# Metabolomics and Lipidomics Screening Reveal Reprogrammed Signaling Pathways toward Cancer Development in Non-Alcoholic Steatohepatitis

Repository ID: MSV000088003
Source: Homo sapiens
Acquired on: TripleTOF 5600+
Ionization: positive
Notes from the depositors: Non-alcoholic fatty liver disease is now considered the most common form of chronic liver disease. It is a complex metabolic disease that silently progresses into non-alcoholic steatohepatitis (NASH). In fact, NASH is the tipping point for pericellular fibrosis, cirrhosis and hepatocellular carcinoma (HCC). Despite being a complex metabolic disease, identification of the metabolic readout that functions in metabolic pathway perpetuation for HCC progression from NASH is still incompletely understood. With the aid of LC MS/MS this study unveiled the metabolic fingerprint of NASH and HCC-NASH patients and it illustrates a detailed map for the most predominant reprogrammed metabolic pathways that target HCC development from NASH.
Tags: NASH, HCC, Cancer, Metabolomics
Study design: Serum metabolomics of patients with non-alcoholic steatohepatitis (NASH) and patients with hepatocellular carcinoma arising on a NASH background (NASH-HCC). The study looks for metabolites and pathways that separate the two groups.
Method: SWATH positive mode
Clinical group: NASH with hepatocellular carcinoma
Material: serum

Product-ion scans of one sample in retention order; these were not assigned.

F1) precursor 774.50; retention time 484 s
strong (>30%): 769.3555 768.8511 760.9642 754.4428 753.4617 753.3102 752.9639 752.8109 752.4781 752.3140
medium (5-30%): 772.2896 771.7884 771.2890 769.8621 765.4453 764.4617 763.3070 761.9653 761.4656 760.4460 759.3987 756.4443 755.4346 753.9700 753.8124 751.9500 751.4055 737.4244

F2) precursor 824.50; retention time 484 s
strong (>30%): 819.4908 818.4836 817.4901 816.4984 816.0008 811.5224 810.5064 809.5057 808.9984 808.5067 807.4852
medium (5-30%): 821.4862 820.4819 820.4064 820.0034 817.0089 815.4854 812.2998 809.9933 808.3647 807.9893 806.4768 804.9666 804.4739 803.4901 801.9832 801.4487 800.4736

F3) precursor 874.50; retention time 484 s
strong (>30%): 872.8890 872.5424 872.0266 871.5261 871.0252 866.4771 865.5078 865.0285 864.5258 864.4628 864.0441 863.5241 863.0178 862.4824 861.9904 861.4940 861.0145 860.4991 860.1734 859.5042 856.4776 855.4885 854.9639 854.5128 852.5240 851.4938 850.4950 842.0093

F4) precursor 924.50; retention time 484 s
strong (>30%): 921.5782 919.5664 918.5294 915.5434 908.5750 907.5629 902.5123
medium (5-30%): 922.5690 921.3707 921.0677 920.5662 920.0475 916.5458 916.4827 914.5185 914.0692 913.5558 910.9896 909.9996 906.5384 905.5286 903.5454 903.0029 902.0084 901.5078 889.5428 888.5278 879.5021

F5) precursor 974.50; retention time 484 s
strong (>30%): 971.5759 965.5718 963.5701 961.5619 960.5571 959.5426 954.5630 919.5616
medium (5-30%): 972.5667 970.0836 967.5920 966.0405 964.6132 962.5969 962.0928 958.5479 957.5613 957.0826 956.2006 955.6153 954.1035 951.5790 951.4076 949.5929 943.5609 941.5773 921.5413 907.5668

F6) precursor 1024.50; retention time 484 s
strong (>30%): 1022.0657 1021.5511 1020.4945 1019.6743 1019.5808 1018.6408 1014.5384 1012.5822 1009.6094 1005.5488 1003.5652 1001.5928 993.5886
medium (5-30%): 1024.5052 1022.5263 1021.0727 1018.2633 1017.6019 1014.0721 1013.4828 1008.5743 1007.5494 1003.0885 1001.5181 999.0983 998.4199 981.0917 974.5923

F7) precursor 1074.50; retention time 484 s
strong (>30%): 1072.6212 1071.6478 1070.6259 1069.5585 1058.5703 1057.6101 1056.6115 1054.6476 1054.5970
medium (5-30%): 1072.1288 1065.5593 1061.0781 1058.6322 1055.5645 1053.5747 1051.0551 1050.6106 1049.0447 1031.1244 1030.6710 1018.6443 998.4288 987.4995 985.5921 798.3480 790.3557 114.8948 112.8970

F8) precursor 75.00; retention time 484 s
strong (>30%): 59.0518
medium (5-30%): 70.0658 69.0453 65.0394 60.0808 60.0492 55.0561 53.0392 53.0041
weak (<5%): 72.0830 61.0294 60.9869 58.0651 56.0500 51.0234

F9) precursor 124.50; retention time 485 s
strong (>30%): 118.0867 59.0487 58.0661
medium (5-30%): 122.0981 121.0309 119.0866 115.0567 114.0897 113.1034 103.0559 93.0530 92.0506 91.0545 89.0571 84.9598 81.0723 79.0559 77.0389 73.0635 72.0815 71.0667 69.0697 65.0392 59.0719 55.0541
weak (<5%): 110.0128 109.0130 57.0711

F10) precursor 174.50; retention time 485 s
strong (>30%): 171.1478 170.1163 170.0932 168.1466 163.1250 163.0432 162.1128 158.0994 149.0240 145.0741 141.0854 137.0953 135.0986 135.0469 133.0623 121.0336 118.0870 115.0541 112.8969 107.0484 105.0697 93.0601 91.0543 84.9599 79.0544 77.0391 73.0664 65.0375

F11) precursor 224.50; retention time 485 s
strong (>30%): 220.1817 205.1598 159.0658 149.0224 93.0696
medium (5-30%): 219.1770 217.1071 206.1619 204.1427 183.0916 177.1297 177.0545 173.0850 165.0555 161.0976 158.0294 145.1033 140.9994 135.1160 131.0813 130.0734 129.0688 121.0635 117.0700 91.0548 77.0378 69.0685 57.0697

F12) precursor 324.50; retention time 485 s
strong (>30%): 321.1275 317.1133 311.2172 309.2067 307.1703 304.2056 301.1498 283.1903 199.1725 197.9309 174.9922 171.1185 133.0870 114.8931 112.9008 111.1226 98.0608 89.0627
medium (5-30%): 269.1509 269.0768 267.1806 205.0819 177.1151 173.0905 166.1221 163.0638 149.0733 98.9848

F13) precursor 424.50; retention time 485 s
strong (>30%): 421.1476 416.2580 415.2563 410.1292 409.1855 407.1659 406.2609 405.7613 261.1581 149.0235 133.0846 89.0590
medium (5-30%): 419.2232 417.2559 415.1415 414.2656 411.2211 410.2002 405.2498 404.7497 399.2511 398.7532 397.2570 396.7590 295.1086 221.0852 177.1124 86.0593

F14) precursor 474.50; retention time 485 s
strong (>30%): 460.2847 459.2810
medium (5-30%): 461.2934 460.7869 454.7894 454.2894 453.2077 447.1117 446.1220 445.2795 445.1208 430.0890 429.0896 415.2563 342.0225 341.0158 221.0847 177.1124 147.0659 133.0858 89.0606
weak (<5%): 472.2757 462.2969 461.7908 455.2829 445.7807 369.1223 221.1376

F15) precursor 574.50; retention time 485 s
strong (>30%): 561.3359 560.3302 544.3083 543.3047
medium (5-30%): 571.3579 566.3019 565.2875 562.3380 555.2450 545.3056 305.1626 177.1140 155.0724 133.0878 89.0610
weak (<5%): 572.3562 570.3647 565.8621 565.3569 564.3477 563.3452 556.3519 499.2827 455.2506 349.1851 287.1517 261.1357 195.1201

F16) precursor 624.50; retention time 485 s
strong (>30%): 605.3586 604.3547 587.3270
medium (5-30%): 622.3685 621.3994 620.8907 620.3759 619.8862 617.3676 615.2865 613.3746 612.1898 611.3541 611.1899 610.3533 610.1835 609.3215 606.3585 603.7924 602.3865 601.3632 598.3724 589.3624 588.3509 586.3609 541.2619 355.0732 133.0873

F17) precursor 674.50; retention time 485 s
strong (>30%): 670.3121 669.3145 655.4083 650.3909 642.3960 641.8919
medium (5-30%): 672.3853 668.8640 668.4149 667.4203 666.3857 665.3944 664.3746 663.3725 661.3826 660.8717 659.3312 656.3831 653.3792 652.8803 651.3846 651.3060 650.8971 649.8944 645.3483 642.9006 641.3895 640.8943

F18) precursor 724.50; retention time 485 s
strong (>30%): 722.4247 721.4221 711.4244 710.4200 708.2596 706.4242 705.9279 705.4281 700.4455 699.4417 697.9294 697.4357 646.3350 645.3369 574.2971 445.2512
medium (5-30%): 716.4152 714.4056 712.4422 711.9705 709.4170 708.4167 704.4360 698.9339 698.4352 696.4222 693.4019 389.1320

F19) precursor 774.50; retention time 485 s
strong (>30%): 768.8505 761.4575 760.9576 755.4327 754.4478 753.9606 753.4606 753.3119 752.9606 752.8099 752.4649 752.3077 751.9546
medium (5-30%): 771.9368 771.7767 771.2842 769.3557 767.4646 763.7881 763.3027 761.9602 760.4548 759.4409 758.4216 753.8174 751.3922 750.9423 737.4107

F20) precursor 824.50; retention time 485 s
strong (>30%): 822.4824 821.4781 818.4674 816.9995 816.4979 816.0109 811.5073 810.5103 809.4964 809.0065 808.4993 807.4872
medium (5-30%): 819.4780 817.4843 815.4911 814.9835 814.4925 812.4942 810.0089 807.9905 804.4791 803.9953 797.4920 796.4948 792.4985 786.9821 786.4807 780.4940

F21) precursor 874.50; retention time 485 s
strong (>30%): 872.5392 872.0322 871.5328 871.0147 866.4877 865.5538 865.4693 865.0447 864.5284 864.4692 864.0365 863.5141 863.0185 862.5043 861.5091 860.9971 859.5327 859.0114 858.5224 855.9738 854.5125 853.4984 850.9891 850.4845 842.5200 822.4933 821.5021 820.4883

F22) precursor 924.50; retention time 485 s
strong (>30%): 922.0424 921.5779 921.0497 920.5698 919.5868 919.5458 915.5393 913.8495 912.4942 910.4930 909.2805 908.5634 907.5525 905.5599 904.5253 903.9980 903.5035 903.0220 902.0184 901.5005 900.5045
medium (5-30%): 918.5574 916.5426 910.0003 909.4910 903.5811 902.5452 902.4898

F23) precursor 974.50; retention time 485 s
strong (>30%): 972.5425 971.5604 962.5706 961.5292 960.5588 959.5431 957.5246 951.4129
medium (5-30%): 972.0859 969.5405 966.5940 966.5050 966.1844 965.5941 964.6125 963.5410 958.6784 958.5083 958.0128 956.4796 954.1740 952.7061 951.5854 949.5814 927.5576 921.5869 919.5672 907.5457

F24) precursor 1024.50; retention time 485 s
strong (>30%): 1022.6007 1021.5732 1020.5196 1019.6238 1018.6480 1017.6364 1017.5338 1016.6046 1013.5780 1012.1229 1008.5405 1006.5747 1005.5565 1004.5803 1003.5657 1002.5576 1001.5626 999.5656
medium (5-30%): 1022.8988 1012.5699 1010.9647 1010.5471 1008.4313 1006.0350 1004.1069 1001.6555 1000.4926 974.6122

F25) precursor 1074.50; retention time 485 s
strong (>30%): 1072.6240 1071.6512 1070.6089 1057.5928 1056.5941
medium (5-30%): 1069.5950 1068.6425 1064.4548 1063.9388 1063.6348 1062.6125 1061.6486 1060.5850 1059.6039 1058.6035 1058.5466 1058.1033 1056.3289 1055.5438 1054.6389 1054.5588 1054.1132 1044.1272 1042.0342 1038.6317 1021.5848 1020.6191 972.5764

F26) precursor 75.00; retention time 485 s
strong (>30%): 59.0507
medium (5-30%): 70.0652 69.0458 61.0314 60.0819 60.0491 56.0533 55.0542 53.0030
weak (<5%): 72.0820 65.0399 58.8785 58.0672 55.0347 53.0383

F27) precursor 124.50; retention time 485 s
strong (>30%): 118.0856 58.0656
medium (5-30%): 122.0932 121.0827 121.0281 119.0883 114.0884 113.0958 109.0095 107.0718 100.0773 93.0586 92.0528 91.0527 84.9591 83.0523 79.0556 77.0382 73.0648 72.0806 69.0683 66.0421 65.0386 59.0737 59.0499 56.0495 55.0540
weak (<5%): 85.0578

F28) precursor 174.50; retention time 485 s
strong (>30%): 170.1032 165.0927 164.1388 163.1210 163.0395 162.1119 157.0884 152.1437 152.0652 149.1127 149.0219 145.0999 141.9535 135.0948 135.0417 133.0636 123.1142 115.0560 105.0702 93.0649 91.0541 84.9596 77.0376 73.0647 59.0504
medium (5-30%): 133.0277 121.0989 97.0652

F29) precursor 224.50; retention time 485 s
strong (>30%): 205.1593 165.0553 149.0238
medium (5-30%): 222.1110 220.1804 217.1040 215.1529 213.1582 206.1649 187.0717 177.1266 177.0544 167.0804 159.0656 157.0970 151.1114 150.0287 141.0023 133.0994 130.0315 129.0692 123.0805 121.0655 111.1161 93.0700 91.0533 77.0375 69.0690

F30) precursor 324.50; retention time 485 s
strong (>30%): 318.2142 316.1807 311.2084 304.2025 301.1376 297.1480 291.1804 289.1242 287.1466 283.1793 265.1506 249.1009 215.0326 197.9290 152.0997 151.1002 133.0887 112.8980 98.0604 89.0604 59.0615
medium (5-30%): 321.1282 317.1175 316.6809 299.1349 279.1820 149.0213 87.0446

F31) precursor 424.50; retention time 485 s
strong (>30%): 416.2510 415.2575 410.1210 409.1811 407.1690 405.7616 405.1699 133.0861
medium (5-30%): 418.2489 413.2446 406.2568 404.7553 402.2379 396.7491 341.0149 295.1038 287.1732 223.0721 221.0832 207.0306 177.1121 154.0514 149.0221 147.0635 131.0692 112.8954 89.0583 86.0592

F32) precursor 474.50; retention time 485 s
strong (>30%): 460.2888 459.2840 133.0872
medium (5-30%): 461.7985 461.2947 455.2748 454.7912 454.2891 453.2087 446.1215 445.2844 445.1239 430.0924 429.0885 415.2601 369.1282 342.0237 341.0197 281.0533 221.1371 221.0921 207.0334 177.1146 175.0996 147.0660 89.0605 86.0596 73.0464

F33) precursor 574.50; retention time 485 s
strong (>30%): 561.3328 560.3298 544.3094 543.3045
medium (5-30%): 565.3538 565.2877 562.3398 555.2416 545.3088 177.1137 155.0714 133.0869 89.0596
weak (<5%): 571.8657 571.3570 570.3616 566.2973 565.8604 564.3483 563.3565 557.2495 556.3527 556.2623 499.2719 349.1865 305.1617 261.1362 87.0438

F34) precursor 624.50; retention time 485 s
strong (>30%): 605.3553 604.3536 587.3318
medium (5-30%): 621.3881 620.8903 620.3707 619.8818 613.3586 612.3698 612.1819 611.1907 610.3525 610.1852 609.3065 607.3661 606.3516 603.7941 602.3855 601.3613 594.3563 589.3439 588.3490 541.2672 355.0651 133.0861
weak (<5%): 615.2856 586.3604 177.1127

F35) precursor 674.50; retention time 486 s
strong (>30%): 670.3134 669.3115
medium (5-30%): 672.3534 671.3138 668.3972 667.4163 666.4044 665.4159 664.3799 663.3900 661.8672 661.3736 660.8820 657.3876 655.4088 654.3331 653.3976 653.3243 652.3853 651.3972 650.8908 650.3939 649.8950 642.8997 642.3915 641.8945 633.3882 429.0888

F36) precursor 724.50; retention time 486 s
strong (>30%): 722.4129 721.4279 710.4268 706.4342 705.9373 705.4254 700.4494 699.4440 697.9301 697.4377 646.3384 645.3391 574.2991 445.2627
medium (5-30%): 716.9191 716.4087 714.4179 713.4352 712.4474 711.4288 709.4219 708.4218 701.4478 698.4341 696.4271 693.3918 688.4310 575.3009

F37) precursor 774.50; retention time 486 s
strong (>30%): 768.8625 761.4676 760.9683 754.4432 753.9715 753.4719 752.9670 752.8188 752.4616 752.3177
medium (5-30%): 771.3005 769.3655 768.4217 764.4741 763.7991 763.3168 761.9659 760.4743 760.3510 759.9642 759.8497 758.4315 758.2274 755.4542 753.3195 751.9689 737.4322 730.9576

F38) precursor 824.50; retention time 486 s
strong (>30%): 818.4846 817.0109 816.4916 811.4998 810.5043 809.5005 809.0001 808.4989
medium (5-30%): 822.4772 821.4815 820.4844 820.4154 819.4965 819.4061 818.0115 817.5128 816.0029 815.4936 812.5110 809.9811 807.9900 807.4854 805.4643 804.4792 803.9908 796.4769 794.4798 792.4760

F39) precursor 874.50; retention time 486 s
strong (>30%): 872.0422 864.4991 863.5292
medium (5-30%): 872.5358 871.5345 871.0306 870.4948 868.5281 866.5031 865.4731 865.0375 864.0273 862.5112 862.4236 861.0126 860.5049 859.9943 855.9876 855.4767 855.0273 854.4804 853.5013 852.5267 852.0348 851.4824 850.4710 850.2083 842.0279

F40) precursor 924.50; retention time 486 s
strong (>30%): 922.5720 921.5835 920.5732 919.5598 909.5339 907.5558 905.5529 904.5381 902.4943 901.5110
medium (5-30%): 920.4618 920.0385 918.5480 916.5208 916.0452 915.5414 914.5410 914.4699 914.2281 912.0082 911.5114 908.5318 908.2692 906.3595 906.2394 904.9840 903.5157 898.0302

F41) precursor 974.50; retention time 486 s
strong (>30%): 960.5590 959.5624
medium (5-30%): 971.5854 971.5144 966.6022 965.5950 964.5594 963.6136 962.5369 961.5612 961.4996 960.1639 958.5449 958.5072 958.0453 957.5276 955.1705 954.5648 953.5492 953.4716 952.5840 951.4113 951.1734 944.4855 943.0856 926.5500 907.5592 112.8976

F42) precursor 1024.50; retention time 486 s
strong (>30%): 1021.5825 1020.6917 1020.5566 1019.6416 1019.5310 1018.6376 1018.5711 1017.5427 1016.5865 1015.5136 1014.5522 1013.5489 1012.5568 1010.1008 1009.4880 1008.1064 1007.1292 1006.5626 1005.5289 1005.0999 1004.5321 1003.5502 1002.1114 1001.5822 1001.3658
medium (5-30%): 1022.5458 1017.6211 1005.6224

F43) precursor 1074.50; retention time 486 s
strong (>30%): 1072.6094 1071.6364 1070.6249 1057.6107 1056.5980 1054.6096
medium (5-30%): 1072.1129 1070.5591 1068.5935 1068.1224 1067.5957 1065.5609 1064.6274 1060.6298 1059.6232 1058.5950 1055.6171 1055.5481 1051.5824 1051.0801 1039.1323 1032.6644 1029.5491 1029.1022 987.5367 986.6074 956.1702 112.8977

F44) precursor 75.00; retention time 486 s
strong (>30%): 59.0512
medium (5-30%): 73.0637 69.0452 60.0510 55.0549 53.0399 53.0040
weak (<5%): 72.0802 72.0460 70.0635 65.0401 61.0279 60.0806 58.0693 58.0310 51.0234 50.0137

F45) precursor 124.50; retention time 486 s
strong (>30%): 118.0855 58.0643
medium (5-30%): 122.0937 121.0280 120.0816 119.0871 117.0535 116.0684 115.0551 114.0900 109.0106 108.0798 100.0750 95.0816 91.0545 79.0526 73.0648 72.0806 65.0374 59.0713 59.0490 55.0528
weak (<5%): 111.0780 93.0619 89.0573 84.9569 81.0707 70.0637

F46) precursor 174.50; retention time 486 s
strong (>30%): 164.1420 163.0402 162.1179 151.1137 149.0236 141.9606 135.0456 133.0981 133.0679 120.0826 117.0643 107.0501 105.0725 91.0553 84.9597 73.0663
medium (5-30%): 170.0975 165.0369 159.1048 158.0967 157.0829 155.0580 135.1008 128.0627 115.0553 81.0727 79.0552 55.0557

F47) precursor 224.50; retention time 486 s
strong (>30%): 220.1836 205.1609 165.0575 149.0251
medium (5-30%): 222.1166 221.1866 219.1740 217.1693 217.1085 214.0881 209.1074 207.1758 206.1648 185.1393 177.0542 173.0849 159.0672 158.0295 149.1297 141.0025 133.1002 131.0883 129.0725 121.0661 111.1196 93.0694 77.0390 69.0707

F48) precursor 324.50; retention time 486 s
strong (>30%): 322.1235 321.1915 321.1315 319.1199 317.1147 316.1820 312.2020 311.2028 305.1215 304.2070 304.1574 303.1246 301.1346 293.1860 283.1808 279.1450 256.1641 255.1182 235.1274 197.9252 195.1237 157.0914 143.1035 141.0589 133.0848 131.0701 112.8958 89.0585

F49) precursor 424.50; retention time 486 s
strong (>30%): 415.2576 410.1255 409.1806 407.1675 406.2640 405.7614 396.7575 391.2187 133.0861
medium (5-30%): 416.2515 413.2486 411.2234 411.1292 404.7580 404.1938 399.2018 397.2551 341.0260 295.1048 283.1743 221.0852 197.1305 195.1163 185.1191 177.1127 149.0232 147.0642 89.0587

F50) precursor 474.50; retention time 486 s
strong (>30%): 460.2881 459.2846 454.2860 133.0870
medium (5-30%): 472.2807 462.2989 462.1501 461.7945 461.2952 455.2484 454.7886 453.2118 452.2889 446.1227 445.2802 445.1233 429.0930 415.2585 369.1252 342.0206 341.0193 221.1390 221.0842 207.0341 177.1132 147.0645 89.0608 86.0606

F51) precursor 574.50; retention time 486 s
strong (>30%): 561.3338 560.3292 544.3091 543.3040
medium (5-30%): 571.3549 566.3044 565.8564 565.3585 565.2840 562.3336 555.2385 545.3098 177.1128 155.0708 133.0865 89.0603
weak (<5%): 572.3550 570.3679 564.3471 563.3383 557.2579 556.3532 556.2482 499.2779 455.2485 349.1898 305.1598 261.1367
